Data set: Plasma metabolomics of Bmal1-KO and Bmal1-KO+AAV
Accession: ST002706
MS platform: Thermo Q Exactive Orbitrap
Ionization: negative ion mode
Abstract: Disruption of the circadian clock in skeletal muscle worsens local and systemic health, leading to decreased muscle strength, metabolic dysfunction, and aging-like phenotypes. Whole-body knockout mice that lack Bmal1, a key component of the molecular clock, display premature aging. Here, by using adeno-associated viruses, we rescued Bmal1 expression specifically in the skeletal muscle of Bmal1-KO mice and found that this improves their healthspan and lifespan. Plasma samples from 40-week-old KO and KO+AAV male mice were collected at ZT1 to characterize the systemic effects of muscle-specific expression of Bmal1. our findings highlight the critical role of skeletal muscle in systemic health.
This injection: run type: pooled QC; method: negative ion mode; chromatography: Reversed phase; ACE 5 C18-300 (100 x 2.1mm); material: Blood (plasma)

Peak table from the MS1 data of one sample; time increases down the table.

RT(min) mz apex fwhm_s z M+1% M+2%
0.79 234.009 4.6e4 1 - - -
0.79 169.087 4.4e4 73 - - -
0.79 238.850 3.6e4 1 - - -
0.79 325.081 3.6e4 1 - - -
0.79 303.960 3.4e4 2 - - -
0.79 165.040 3.2e4 2 - - -
0.79 386.929 2.9e4 3 - - -
0.79 155.866 2.7e4 1 - - -
0.79 194.039 1.4e5 2 - - -
0.79 161.842 1.2e5 3 - - -
0.79 172.843 1.1e5 4 - - -
0.79 212.009 9.6e4 2 - - -
0.79 355.031 8.5e4 2 - - -
0.79 102.056 8.0e4 2 - - -
0.79 218.993 7.6e4 3 - - -
0.79 357.028 6.0e4 1 - - -
0.79 333.113 5.7e4 2 - - -
0.79 267.971 5.7e4 2 - - -
0.79 247.005 5.0e4 2 - - -
0.79 189.870 5.0e4 9 - - -
0.79 196.036 4.4e4 2 - - -
0.79 219.969 4.2e4 1 - - -
0.79 274.079 3.7e4 2 - - -
0.79 194.868 3.6e4 1 - - -
0.79 168.836 3.6e4 1 - - -
0.79 169.850 3.5e4 1 - - -
0.79 174.932 3.5e4 2 - - -
0.79 290.052 3.1e4 2 - - -
0.79 485.245 2.9e4 1 - - -
0.79 254.824 2.9e4 2 - - -
0.79 250.830 2.8e4 1 - - -
0.79 234.856 2.5e4 2 - - -
0.79 225.986 1.6e5 2 - - -
0.79 339.058 1.3e5 2 - - -
0.79 97.011 1.3e5 1 - - -
0.79 174.839 9.0e4 3 - - -
0.79 170.833 5.1e4 2 - - -
0.79 227.983 4.8e4 3 - - -
0.79 187.030 4.7e4 2 - - -
0.79 251.997 4.7e4 2 - - -
0.79 147.008 4.6e4 2 - - -
0.79 184.961 4.3e4 2 - - -
0.79 189.006 3.8e4 2 - - -
0.79 252.827 3.8e4 2 - - -
0.79 194.890 3.4e4 1 - - -
0.79 202.927 3.3e4 2 - - -
0.79 269.968 3.2e4 2 - - -
0.79 283.945 3.1e4 1 - - -
0.79 212.955 3.0e4 1 - - -
0.79 327.927 2.4e4 2 - - -
0.79 197.573 2.2e4 2 - - -
0.80 195.051 1.7e5 3 - - -
0.80 114.984 8.2e4 2 - - -
0.80 151.053 5.4e4 3 - - -
0.80 103.001 4.5e4 2 - - -
0.80 392.176 3.8e4 2 - - -
0.80 153.868 3.7e4 3 - - -
0.80 254.986 3.6e4 2 - - -
0.80 304.957 3.4e4 3 - - -
0.80 217.980 3.3e4 2 - - -
0.80 299.106 3.1e4 2 - - -
0.80 206.993 2.8e4 2 - - -
0.80 136.863 2.4e4 3 - - -
0.80 102.005 2.4e4 1 - - -
0.80 245.011 2.2e4 2 - - -
0.80 209.011 2.2e4 1 - - -
0.80 170.871 9.4e4 9 - - -
0.80 179.056 8.0e4 3 - - -
0.80 113.024 5.6e4 73 - - -
0.80 172.868 4.9e4 10 - - -
0.80 126.881 4.3e4 10 - - -
0.80 349.087 4.1e4 1 - - -
0.80 128.878 3.7e4 2 - - -
0.80 315.081 3.0e4 1 - - -
0.80 408.149 2.7e4 1 - - -
0.80 245.946 2.5e4 1 - - -
0.80 292.072 2.5e4 1 - - -
0.80 174.969 2.3e4 1 - - -
0.80 390.073 1.0e5 2 - - -
0.80 96.960 6.9e4 3 - - -
0.80 85.982 4.0e4 7 - - -
0.80 102.972 3.9e4 3 - - -
0.80 277.973 2.7e4 2 - - -
0.80 292.002 2.6e4 2 - - -
0.80 198.059 2.4e4 2 - - -
0.80 420.219 2.4e4 2 - - -
0.80 414.210 2.2e4 2 - - -
0.81 105.970 1.6e5 3 - - -
0.81 215.049 9.1e4 2 - - -
0.81 307.102 7.4e4 2 - - -
0.81 308.119 7.2e4 2 - - -
0.81 274.031 6.2e4 2 - - -
0.81 218.976 4.7e4 3 - - -
0.81 290.006 4.3e4 2 - - -
0.81 276.029 3.4e4 2 - - -
0.81 205.007 3.3e4 2 - - -
0.81 182.064 2.7e4 2 - - -
0.81 144.942 2.4e4 9 - - -
0.81 171.889 2.4e4 2 - - -
0.81 143.035 2.2e4 1 - - -
0.81 104.969 1.9e4 1 - - -
0.81 349.131 1.9e4 1 - - -
0.81 214.033 9.5e4 2 - - -
0.81 231.023 7.8e4 2 - - -
0.81 291.128 7.8e4 2 - - -
0.81 324.092 7.0e4 2 - - -
0.81 220.041 4.8e4 2 - - -
0.81 302.111 4.3e4 1 - - -
0.81 441.680 3.6e4 1 - - -
0.81 191.855 2.8e4 3 - - -
0.81 161.932 2.3e4 2 - - -
0.81 439.684 2.0e4 2 - - -
0.82 197.902 7.6e4 8 - - -
0.82 237.084 7.2e4 2 - - -
0.82 215.072 5.7e4 2 - - -
0.82 284.060 5.7e4 3 - - -
0.82 194.990 5.1e4 3 - - -
0.82 268.087 4.8e4 2 - - -
0.82 181.917 4.2e4 3 - - -
0.82 190.905 3.9e4 8 - - -
0.82 224.827 3.8e4 2 - - -
0.82 88.003 3.5e4 72 - - -
0.82 300.034 3.5e4 2 - - -
0.82 237.032 3.4e4 2 - - -
0.82 157.062 3.3e4 2 - - -
0.82 196.985 3.0e4 3 - - -
0.82 151.040 2.8e4 72 - - -
0.82 143.865 2.4e4 4 - - -
0.82 163.929 2.4e4 2 - - -
0.82 260.997 2.2e4 5 - - -
0.82 177.905 2.0e4 2 - - -
0.82 121.944 1.5e5 3 - - -
0.82 243.092 1.1e5 2 - - -
0.82 188.907 9.5e4 8 - - -
0.82 259.066 9.0e4 2 - - -
0.82 175.085 5.0e4 3 - - -
0.82 222.830 4.9e4 2 - - -
0.82 141.868 3.4e4 4 - - -
0.82 263.852 3.3e4 3 - - -
0.82 178.834 3.2e4 2 - - -
0.82 355.192 3.1e4 2 - - -
0.82 164.038 2.9e4 2 - - -
0.82 148.983 2.5e4 8 - - -
0.82 310.063 2.4e4 2 - - -
0.82 236.015 2.3e4 2 - - -
0.82 116.046 2.0e4 2 - - -
0.82 166.015 1.9e4 2 - - -
0.82 129.976 1.7e5 3 - - -
0.82 229.882 1.5e5 2 - - -
0.82 231.879 1.4e5 2 1 15 39
0.82 228.885 8.7e4 1 - - -
0.82 230.883 6.9e4 1 - - -
0.82 94.996 5.8e4 7 - - -
0.82 267.856 5.2e4 1 - - -
0.82 299.829 4.2e4 2 1 19 77
0.82 265.861 3.9e4 1 - - -
0.82 278.115 3.7e4 2 - - -
0.82 94.980 3.7e4 3 - - -
0.82 349.184 3.0e4 2 - - -
0.82 264.863 2.0e4 1 - - -
0.82 371.165 1.9e4 1 - - -
0.83 209.833 1.7e5 7 - - -
0.83 163.847 1.2e5 7 - - -
0.83 149.025 1.1e5 6 - - -
0.83 184.879 7.0e4 2 - - -
0.83 219.856 6.9e4 1 - - -
0.83 191.946 5.3e4 3 - - -
0.83 247.892 3.8e4 2 - - -
0.83 141.002 2.7e4 7 - - -
0.83 266.859 2.7e4 1 - - -
0.83 148.025 2.0e4 5 - - -
0.83 296.969 2.0e4 8 - - -
0.83 183.879 2.0e4 2 - - -
0.83 294.089 5.2e4 2 - - -
0.83 249.890 2.2e4 1 - - -
0.83 123.009 2.0e4 71 - - -
0.84 96.011 8.3e4 8 - - -
0.84 138.997 2.2e4 4 - - -
0.84 225.897 5.1e4 8 - - -
0.84 165.844 4.0e4 6 - - -
0.84 206.984 3.9e4 4 - - -
0.84 141.038 3.2e4 8 - - -
0.84 145.931 2.3e4 32 - - -
0.84 258.818 2.3e4 7 - - -
0.84 203.844 3.4e4 7 - - -
0.84 156.967 2.2e4 6 - - -
0.85 166.924 7.1e4 9 - - -
0.85 154.970 5.5e4 7 - - -
0.85 154.069 3.3e4 2 - - -
0.85 216.940 2.8e4 7 - - -
0.85 111.020 2.4e4 71 - - -
0.85 207.931 1.7e5 61 - - -
0.85 164.999 1.3e5 7 - - -
0.85 255.839 1.3e5 2 - - -
0.85 253.842 1.3e5 2 - - -
0.85 259.816 9.6e4 7 - - -
0.85 257.836 3.4e4 2 - - -
0.85 263.871 2.1e4 2 - - -
0.85 247.986 1.8e4 3 - - -
0.86 217.865 7.2e4 7 - - -
